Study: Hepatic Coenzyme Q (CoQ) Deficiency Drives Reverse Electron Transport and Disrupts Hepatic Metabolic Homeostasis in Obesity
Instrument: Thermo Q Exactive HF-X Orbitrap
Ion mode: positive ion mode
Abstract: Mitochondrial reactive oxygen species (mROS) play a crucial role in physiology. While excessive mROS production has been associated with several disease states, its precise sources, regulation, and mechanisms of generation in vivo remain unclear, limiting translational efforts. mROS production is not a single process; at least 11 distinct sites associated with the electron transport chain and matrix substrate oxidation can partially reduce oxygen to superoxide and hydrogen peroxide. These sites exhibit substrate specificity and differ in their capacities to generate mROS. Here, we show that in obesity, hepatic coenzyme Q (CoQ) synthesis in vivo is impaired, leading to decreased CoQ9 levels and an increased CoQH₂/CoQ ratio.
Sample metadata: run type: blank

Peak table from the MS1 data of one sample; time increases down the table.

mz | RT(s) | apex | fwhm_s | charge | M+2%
278.908 | 515 | 3.7e4 | 56 | - | -
198.160 | 515 | 1.3e4 | 73 | - | -
113.071 | 515 | 8.8e3 | 11 | - | -
146.948 | 515 | 7.7e3 | 13 | - | -
182.165 | 517 | 1.3e4 | 111 | - | -
325.144 | 517 | 9.0e3 | 11 | - | -
201.019 | 517 | 7.7e3 | 13 | - | -
141.998 | 518 | 4.0e4 | 57 | - | -
434.813 | 518 | 1.8e4 | 109 | - | -
133.080 | 518 | 1.3e4 | 28 | - | -
263.977 | 518 | 1.1e4 | 27 | - | -
315.087 | 518 | 1.0e4 | 10 | - | -
270.885 | 518 | 9.9e3 | 8 | - | -
120.983 | 518 | 9.8e3 | 15 | - | -
109.077 | 518 | 9.5e3 | 16 | - | -
223.116 | 518 | 9.0e3 | 7 | - | -
150.113 | 520 | 1.3e4 | 114 | - | -
233.201 | 520 | 1.1e4 | 30 | - | -
372.231 | 520 | 8.7e3 | 10 | - | -
195.018 | 521 | 2.1e4 | 53 | - | -
159.008 | 521 | 1.6e4 | 61 | - | -
147.992 | 521 | 1.5e4 | 50 | - | -
203.035 | 521 | 9.8e3 | 13 | - | -
259.061 | 523 | 1.2e4 | 13 | - | -
184.145 | 523 | 1.1e4 | 22 | - | -
297.952 | 523 | 1.0e4 | 47 | - | -
101.108 | 524 | 1.0e4 | 25 | - | -
170.129 | 525 | 2.8e4 | 108 | - | -
99.971 | 525 | 1.4e4 | 44 | - | -
116.002 | 525 | 1.1e4 | 29 | - | -
260.906 | 525 | 1.0e4 | 16 | - | -
156.139 | 525 | 1.0e4 | 17 | - | -
158.097 | 525 | 9.0e3 | 10 | - | -
213.970 | 527 | 3.1e4 | 52 | - | -
474.806 | 527 | 9.4e3 | 15 | - | -
177.981 | 528 | 1.2e4 | 41 | - | -
236.212 | 528 | 1.1e4 | 25 | - | -
196.918 | 528 | 1.0e4 | 15 | - | -
152.127 | 528 | 9.7e3 | 22 | - | -
200.201 | 528 | 8.4e3 | 13 | - | -
76.076 | 528 | 7.9e3 | 17 | - | -
296.957 | 530 | 4.1e4 | 48 | - | -
420.971 | 530 | 2.1e4 | 47 | - | -
516.816 | 530 | 1.4e4 | 94 | - | -
125.025 | 530 | 9.5e3 | 13 | - | -
279.942 | 531 | 1.8e4 | 67 | - | -
130.106 | 531 | 1.8e4 | 75 | - | -
265.887 | 531 | 1.5e4 | 20 | - | -
87.092 | 531 | 1.2e4 | 26 | - | -
223.192 | 531 | 9.8e3 | 20 | - | -
115.123 | 533 | 1.8e4 | 98 | - | -
182.024 | 533 | 1.4e4 | 81 | - | -
126.022 | 533 | 1.1e4 | 19 | - | -
257.960 | 533 | 1.0e4 | 21 | - | -
297.991 | 534 | 3.4e4 | 50 | - | -
130.933 | 534 | 3.1e4 | 54 | - | -
172.944 | 534 | 3.0e4 | 51 | - | -
171.960 | 534 | 2.5e4 | 54 | - | -
280.926 | 534 | 2.2e4 | 53 | - | -
139.972 | 534 | 2.1e4 | 67 | - | -
102.969 | 534 | 2.0e4 | 54 | - | -
183.025 | 534 | 1.8e4 | 54 | - | -
321.952 | 534 | 1.4e4 | 51 | - | -
251.056 | 534 | 1.4e4 | 110 | - | -
263.911 | 534 | 1.4e4 | 55 | - | -
224.128 | 534 | 1.4e4 | 12 | - | -
299.970 | 534 | 1.3e4 | 39 | - | -
106.958 | 534 | 1.3e4 | 48 | - | -
218.896 | 534 | 1.2e4 | 28 | - | -
219.018 | 534 | 1.1e4 | 41 | - | -
187.004 | 534 | 9.8e3 | 77 | - | -
84.912 | 534 | 8.0e3 | 20 | - | -
255.981 | 536 | 2.9e4 | 53 | - | -
378.960 | 536 | 2.5e4 | 49 | - | -
166.052 | 536 | 1.9e4 | 61 | - | -
204.016 | 536 | 1.9e4 | 53 | - | -
157.029 | 536 | 1.6e4 | 32 | - | -
182.026 | 536 | 1.6e4 | 51 | - | -
222.055 | 536 | 1.5e4 | 63 | - | -
343.004 | 536 | 1.4e4 | 20 | - | -
120.983 | 536 | 1.1e4 | 27 | - | -
241.050 | 537 | 3.2e4 | 51 | - | -
183.033 | 537 | 1.1e4 | 39 | - | -
199.930 | 537 | 1.1e4 | 21 | - | -
242.175 | 539 | 8.4e3 | 51 | - | -
145.014 | 540 | 2.5e4 | 61 | - | -
72.082 | 540 | 1.5e4 | 158 | - | -
112.087 | 540 | 1.5e4 | 459 | - | -
145.097 | 540 | 1.5e4 | 102 | - | -
316.979 | 540 | 1.5e4 | 9 | - | -
234.197 | 540 | 1.4e4 | 118 | - | -
211.095 | 540 | 1.1e4 | 28 | - | -
146.081 | 540 | 9.9e3 | 20 | - | -
109.077 | 540 | 8.9e3 | 33 | - | -
223.046 | 542 | 2.5e4 | 10 | - | -
199.009 | 542 | 1.6e4 | 6 | - | -
209.102 | 542 | 1.4e4 | 115 | - | -
197.989 | 542 | 1.2e4 | 6 | - | -
317.115 | 542 | 1.1e4 | 40 | - | -
124.076 | 542 | 9.7e3 | 14 | - | -
144.951 | 543 | 2.1e4 | 10 | - | -
194.103 | 543 | 1.7e4 | 31 | - | -
255.182 | 543 | 1.6e4 | 74 | - | -
138.055 | 543 | 1.6e4 | 197 | - | -
226.180 | 543 | 1.4e4 | 110 | - | -
120.012 | 543 | 1.4e4 | 68 | - | -
130.098 | 543 | 1.4e4 | 211 | - | -
102.056 | 543 | 1.3e4 | 34 | - | -
266.106 | 543 | 1.3e4 | 114 | - | -
244.191 | 543 | 1.2e4 | 64 | - | -
97.065 | 543 | 1.0e4 | 25 | - | -
290.884 | 543 | 8.5e3 | 11 | - | -
144.950 | 544 | 2.5e4 | 23 | - | -
195.074 | 544 | 1.5e4 | 10 | - | -
226.108 | 544 | 1.3e4 | 92 | - | -
125.071 | 544 | 1.2e4 | 56 | - | -
185.081 | 544 | 1.2e4 | 102 | - | -
252.144 | 544 | 1.2e4 | 70 | - | -
146.948 | 544 | 1.1e4 | 30 | - | -
113.071 | 544 | 1.1e4 | 18 | - | -
310.132 | 544 | 1.0e4 | 20 | - | -
257.073 | 544 | 9.7e3 | 32 | - | -
184.181 | 544 | 8.9e3 | 21 | - | -
158.081 | 544 | 7.9e3 | 8 | - | -
240.907 | 546 | 2.2e4 | 23 | - | -
346.871 | 546 | 1.0e4 | 16 | - | -
157.123 | 547 | 1.4e4 | 112 | - | -
151.087 | 547 | 1.1e4 | 55 | - | -
204.913 | 548 | 4.3e4 | 17 | - | -
322.910 | 548 | 1.7e4 | 36 | - | -
304.860 | 548 | 1.6e4 | 18 | - | -
198.896 | 548 | 1.5e4 | 41 | - | -
280.899 | 548 | 1.4e4 | 46 | - | -
114.114 | 548 | 1.2e4 | 27 | - | -
147.013 | 548 | 9.8e3 | 60 | - | -
186.058 | 548 | 8.9e3 | 37 | - | -
238.192 | 548 | 7.3e3 | 10 | - | -
218.975 | 550 | 2.9e4 | 11 | - | -
270.885 | 550 | 2.7e4 | 15 | - | -
246.924 | 550 | 2.1e4 | 15 | - | -
238.889 | 550 | 1.0e4 | 16 | - | -
275.258 | 550 | 9.8e3 | 27 | - | -
272.186 | 550 | 9.0e3 | 10 | - | -
310.878 | 551 | 1.6e4 | 22 | - | -
188.092 | 553 | 1.4e4 | 98 | - | -
158.097 | 553 | 8.4e3 | 10 | - | -
231.084 | 554 | 1.0e4 | 35 | - | -
358.201 | 554 | 9.5e3 | 14 | - | -
200.201 | 555 | 1.0e4 | 18 | - | -
143.082 | 557 | 1.1e4 | 28 | - | -
250.942 | 557 | 9.8e3 | 15 | - | -
210.957 | 558 | 1.0e4 | 31 | - | -
352.876 | 558 | 1.0e4 | 24 | - | -
224.882 | 558 | 9.9e3 | 15 | - | -
302.196 | 558 | 8.6e3 | 7 | - | -
250.178 | 558 | 8.1e3 | 13 | - | -
384.977 | 558 | 7.2e3 | 11 | - | -
346.132 | 560 | 9.4e3 | 15 | - | -
214.895 | 561 | 1.4e4 | 76 | - | -
283.045 | 561 | 1.1e4 | 54 | - | -
182.081 | 561 | 1.0e4 | 32 | - | -
281.090 | 561 | 8.5e3 | 14 | - | -
293.209 | 562 | 1.4e4 | 66 | - | -
243.183 | 562 | 1.2e4 | 14 | - | -
101.060 | 562 | 1.1e4 | 43 | - | -
272.186 | 562 | 1.0e4 | 31 | - | -
152.949 | 564 | 1.2e4 | 20 | - | -
102.969 | 564 | 1.1e4 | 37 | - | -
183.102 | 564 | 9.2e3 | 33 | - | -
252.940 | 564 | 8.4e3 | 7 | - | -
195.100 | 565 | 1.2e4 | 18 | - | -
326.844 | 565 | 1.0e4 | 24 | - | -
426.883 | 565 | 9.6e3 | 11 | - | -
76.076 | 565 | 9.6e3 | 7 | - | -
241.059 | 567 | 8.3e3 | 9 | - | -
359.026 | 570 | 1.5e4 | 98 | - | -
402.922 | 570 | 9.0e3 | 20 | - | -
133.134 | 571 | 2.7e4 | 181 | - | -
456.861 | 571 | 9.0e3 | 16 | - | -
202.108 | 571 | 8.1e3 | 14 | - | -
225.197 | 573 | 1.1e4 | 33 | - | -
197.989 | 573 | 9.4e3 | 25 | - | -
316.083 | 574 | 1.1e4 | 96 | - | -
264.955 | 574 | 1.1e4 | 30 | - | -
109.102 | 574 | 1.0e4 | 41 | - | -
203.035 | 574 | 9.0e3 | 10 | - | -
111.056 | 575 | 1.4e4 | 112 | - | -
113.071 | 575 | 9.9e3 | 20 | - | -
158.081 | 575 | 9.3e3 | 9 | - | -
181.982 | 575 | 8.5e3 | 20 | - | -
184.889 | 577 | 3.7e4 | 17 | - | -
401.174 | 577 | 1.3e4 | 86 | - | -
245.045 | 577 | 1.2e4 | 11 | - | -
116.002 | 577 | 1.2e4 | 11 | - | -
186.058 | 577 | 1.0e4 | 25 | - | -
222.080 | 577 | 1.0e4 | 66 | - | -
158.097 | 577 | 9.4e3 | 33 | - | -
278.903 | 577 | 8.9e3 | 11 | - | -
224.882 | 578 | 2.1e4 | 16 | - | -
87.092 | 578 | 1.1e4 | 23 | - | -
99.971 | 578 | 1.0e4 | 25 | - | -
186.186 | 578 | 9.9e3 | 65 | - | -
162.907 | 579 | 2.2e4 | 17 | - | -
144.951 | 579 | 1.7e4 | 17 | - | -
195.074 | 579 | 1.6e4 | 21 | - | -
114.070 | 579 | 1.3e4 | 27 | - | -
139.988 | 579 | 9.3e3 | 31 | - | -
183.025 | 579 | 8.3e3 | 14 | - | -
152.127 | 581 | 1.2e4 | 37 | - | -
290.884 | 581 | 1.0e4 | 44 | - | -
172.944 | 582 | 8.6e3 | 7 | - | -
242.106 | 584 | 1.0e4 | 86 | - | -
131.118 | 584 | 1.0e4 | 10 | - | -
195.149 | 584 | 9.0e3 | 14 | - | -
170.118 | 585 | 1.4e4 | 76 | - | -
154.086 | 585 | 1.1e4 | 58 | - | -
115.955 | 585 | 8.6e3 | 11 | - | -
368.841 | 585 | 8.4e3 | 15 | - | -
206.166 | 585 | 8.2e3 | 18 | - | -
167.107 | 585 | 8.1e3 | 21 | - | -
135.081 | 585 | 7.9e3 | 10 | - | -
133.080 | 587 | 1.5e4 | 65 | - | -
302.103 | 587 | 1.3e4 | 50 | - | -
486.865 | 587 | 1.2e4 | 27 | - | -
275.258 | 587 | 1.0e4 | 12 | - | -
277.201 | 588 | 1.2e4 | 25 | - | -
148.095 | 588 | 1.1e4 | 65 | - | -
240.005 | 588 | 9.3e3 | 14 | - | -
286.072 | 588 | 7.2e3 | 13 | - | -
501.199 | 589 | 1.5e4 | 101 | - | -
199.170 | 589 | 1.0e4 | 52 | - | -
243.183 | 589 | 9.0e3 | 13 | - | -
382.301 | 591 | 1.3e4 | 99 | - | -
121.085 | 591 | 1.0e4 | 59 | - | -
124.076 | 591 | 9.6e3 | 11 | - | -
166.052 | 591 | 9.4e3 | 36 | - | -
140.999 | 591 | 8.0e3 | 14 | - | -
279.942 | 594 | 9.8e3 | 13 | - | -
380.901 | 594 | 9.2e3 | 11 | - | -
203.035 | 594 | 8.9e3 | 11 | - | -
338.163 | 594 | 8.1e3 | 15 | - | -
176.983 | 595 | 1.1e4 | 45 | - | -
197.989 | 595 | 1.0e4 | 15 | - | -
225.197 | 595 | 1.0e4 | 26 | - | -
257.073 | 595 | 1.0e4 | 8 | - | -
108.081 | 595 | 9.3e3 | 13 | - | -
251.047 | 595 | 8.6e3 | 14 | - | -
256.264 | 595 | 7.8e3 | 13 | - | -
317.115 | 597 | 1.5e4 | 137 | - | -
410.852 | 597 | 9.8e3 | 17 | - | -
200.201 | 597 | 8.9e3 | 14 | - | -
332.953 | 597 | 8.3e3 | 21 | - | -
84.045 | 597 | 8.2e3 | 9 | - | -
324.148 | 598 | 1.4e4 | 92 | - | -
182.082 | 598 | 1.0e4 | 7 | - | -
260.906 | 598 | 1.0e4 | 10 | - | -
109.102 | 598 | 9.1e3 | 17 | - | -
96.045 | 598 | 8.8e3 | 20 | - | -
380.875 | 599 | 1.7e4 | 139 | - | -
252.940 | 599 | 1.4e4 | 49 | - | -
486.865 | 599 | 1.3e4 | 57 | - | -
127.076 | 599 | 1.2e4 | 165 | - | -
359.372 | 599 | 1.0e4 | 17 | - | -
166.134 | 599 | 9.7e3 | 18 | - | -
153.139 | 599 | 9.6e3 | 30 | - | -
181.982 | 599 | 9.0e3 | 17 | - | -
245.045 | 599 | 8.8e3 | 13 | - | -
236.213 | 599 | 8.2e3 | 11 | - | -
188.958 | 599 | 8.1e3 | 15 | - | -
278.106 | 601 | 1.6e4 | 185 | - | -
131.118 | 601 | 1.3e4 | 40 | - | -
222.074 | 601 | 1.2e4 | 83 | - | -
388.342 | 601 | 1.2e4 | 99 | - | -
156.102 | 602 | 1.0e4 | 11 | - | -
424.865 | 602 | 9.9e3 | 5 | - | -
113.071 | 602 | 9.6e3 | 17 | - | -
316.212 | 603 | 9.3e3 | 34 | - | -
152.107 | 606 | 9.4e3 | 12 | - | -
109.077 | 606 | 9.0e3 | 7 | - | -
117.092 | 606 | 8.2e3 | 16 | - | -
150.113 | 608 | 1.5e4 | 140 | - | -
262.192 | 608 | 1.2e4 | 88 | - | -
114.069 | 608 | 1.1e4 | 20 | - | -
98.061 | 608 | 1.1e4 | 19 | - | -
156.077 | 608 | 9.9e3 | 10 | - | -
72.045 | 608 | 9.6e3 | 10 | - | -
222.080 | 608 | 9.4e3 | 20 | - | -
410.852 | 608 | 9.3e3 | 16 | - | -
142.006 | 609 | 1.3e4 | 108 | - | -
97.065 | 609 | 1.1e4 | 75 | - | -
286.072 | 609 | 9.2e3 | 12 | - | -
144.951 | 611 | 1.8e4 | 21 | - | -
95.061 | 611 | 1.1e4 | 94 | - | -
175.083 | 611 | 1.1e4 | 13 | - | -
183.025 | 611 | 9.5e3 | 14 | - | -
154.086 | 611 | 8.9e3 | 14 | - | -
157.029 | 611 | 8.4e3 | 12 | - | -
133.080 | 612 | 1.7e4 | 135 | - | -
456.861 | 612 | 1.4e4 | 145 | - | -
263.911 | 612 | 1.1e4 | 20 | - | -
241.059 | 612 | 1.1e4 | 15 | - | -
211.095 | 612 | 8.7e3 | 43 | - | -
344.114 | 614 | 1.1e4 | 97 | - | -
130.106 | 614 | 1.1e4 | 23 | - | -
151.087 | 614 | 1.1e4 | 36 | - | -
288.290 | 614 | 9.5e3 | 30 | - | -
102.056 | 614 | 9.0e3 | 13 | - | -
211.181 | 615 | 2.0e4 | 135 | - | -
297.022 | 615 | 1.5e4 | 106 | - | -
257.073 | 615 | 1.3e4 | 26 | - | -
265.887 | 615 | 1.3e4 | 23 | - | -
210.957 | 615 | 1.2e4 | 57 | - | -
302.103 | 615 | 1.1e4 | 29 | - | -
425.288 | 615 | 1.1e4 | 72 | - | -
182.082 | 615 | 1.0e4 | 8 | - | -
275.945 | 615 | 8.5e3 | 13 | - | -
251.047 | 615 | 7.4e3 | 10 | - | -
199.009 | 616 | 1.4e4 | 81 | - | -
240.918 | 616 | 1.1e4 | 44 | - | -
139.988 | 616 | 1.1e4 | 17 | - | -
148.112 | 616 | 1.0e4 | 37 | - | -
346.132 | 616 | 9.0e3 | 17 | - | -
408.939 | 618 | 1.5e4 | 173 | - | -
352.876 | 618 | 1.5e4 | 128 | - | -
153.074 | 618 | 1.2e4 | 73 | - | -
275.095 | 618 | 1.2e4 | 37 | - | -
166.134 | 618 | 1.1e4 | 33 | - | -
147.013 | 618 | 9.8e3 | 50 | - | -
143.118 | 618 | 9.7e3 | 10 | - | -
172.146 | 618 | 8.2e3 | 15 | - | -
70.066 | 619 | 1.3e4 | 162 | - | -
283.045 | 619 | 1.2e4 | 31 | - | -
231.084 | 619 | 1.1e4 | 48 | - | -
291.253 | 619 | 1.1e4 | 10 | - | -
403.151 | 619 | 1.1e4 | 16 | - | -
115.123 | 619 | 1.1e4 | 40 | - | -
234.912 | 619 | 8.8e3 | 11 | - | -
332.953 | 619 | 8.3e3 | 10 | - | -
149.129 | 621 | 2.5e4 | 44 | - | -
371.164 | 621 | 2.4e4 | 143 | - | -
154.134 | 621 | 1.6e4 | 201 | - | -
336.153 | 621 | 1.5e4 | 109 | - | -
368.841 | 621 | 1.4e4 | 32 | - | -
141.066 | 621 | 1.4e4 | 108 | - | -
282.048 | 621 | 1.3e4 | 83 | - | -
380.901 | 621 | 1.1e4 | 11 | - | -
304.936 | 621 | 9.6e3 | 10 | - | -
96.045 | 621 | 9.0e3 | 14 | - | -
251.056 | 622 | 2.4e4 | 218 | - | -
229.236 | 622 | 1.4e4 | 13 | - | -
114.114 | 622 | 1.2e4 | 75 | - | -
281.090 | 622 | 1.0e4 | 24 | - | -
279.942 | 623 | 1.2e4 | 45 | - | -
434.813 | 623 | 1.2e4 | 74 | - | -
240.005 | 623 | 9.2e3 | 14 | - | -
182.191 | 623 | 8.9e3 | 24 | - | -
414.270 | 625 | 1.8e4 | 216 | - | -
126.092 | 625 | 1.5e4 | 155 | - | -
188.092 | 625 | 1.2e4 | 60 | - | -
161.024 | 625 | 1.2e4 | 69 | - | -
172.989 | 625 | 9.7e3 | 23 | - | -
99.971 | 625 | 9.2e3 | 17 | - | -
431.165 | 625 | 8.9e3 | 22 | - | -
252.929 | 626 | 1.4e4 | 184 | - | -
418.848 | 626 | 1.3e4 | 75 | - | -
293.209 | 626 | 1.1e4 | 30 | - | -
194.103 | 626 | 1.1e4 | 17 | - | -
146.948 | 626 | 1.1e4 | 37 | - | -
277.201 | 626 | 1.0e4 | 16 | - | -
181.974 | 626 | 9.3e3 | 16 | - | -
113.071 | 626 | 8.4e3 | 11 | - | -
241.156 | 628 | 1.8e4 | 200 | - | -
184.920 | 628 | 1.7e4 | 129 | - | -
170.118 | 628 | 1.2e4 | 31 | - | -
180.063 | 629 | 1.3e4 | 135 | - | -
121.085 | 629 | 1.3e4 | 54 | - | -
252.207 | 629 | 1.0e4 | 16 | - | -
84.912 | 629 | 9.4e3 | 11 | - | -
360.148 | 630 | 2.2e4 | 142 | - | -
232.170 | 630 | 1.4e4 | 237 | - | -
298.111 | 630 | 9.7e3 | 9 | - | -
284.867 | 630 | 9.0e3 | 16 | - | -
169.127 | 632 | 2.2e4 | 199 | - | -
196.181 | 632 | 1.6e4 | 202 | - | -
263.985 | 632 | 1.3e4 | 88 | - | -
359.371 | 632 | 1.2e4 | 32 | - | -
229.034 | 632 | 1.1e4 | 26 | - | -
154.086 | 633 | 1.1e4 | 16 | - | -
95.086 | 633 | 9.0e3 | 12 | - | -
429.240 | 635 | 1.2e4 | 13 | - | -
143.082 | 635 | 1.0e4 | 17 | - | -
272.186 | 635 | 9.9e3 | 18 | - | -
492.854 | 635 | 8.5e3 | 7 | - | -
188.958 | 635 | 8.4e3 | 23 | - | -
145.097 | 636 | 1.1e4 | 41 | - | -
208.181 | 638 | 2.4e4 | 241 | - | -
87.092 | 638 | 1.2e4 | 77 | - | -
273.167 | 638 | 1.1e4 | 16 | - | -
222.074 | 639 | 1.5e4 | 44 | - | -
195.100 | 639 | 1.3e4 | 41 | - | -
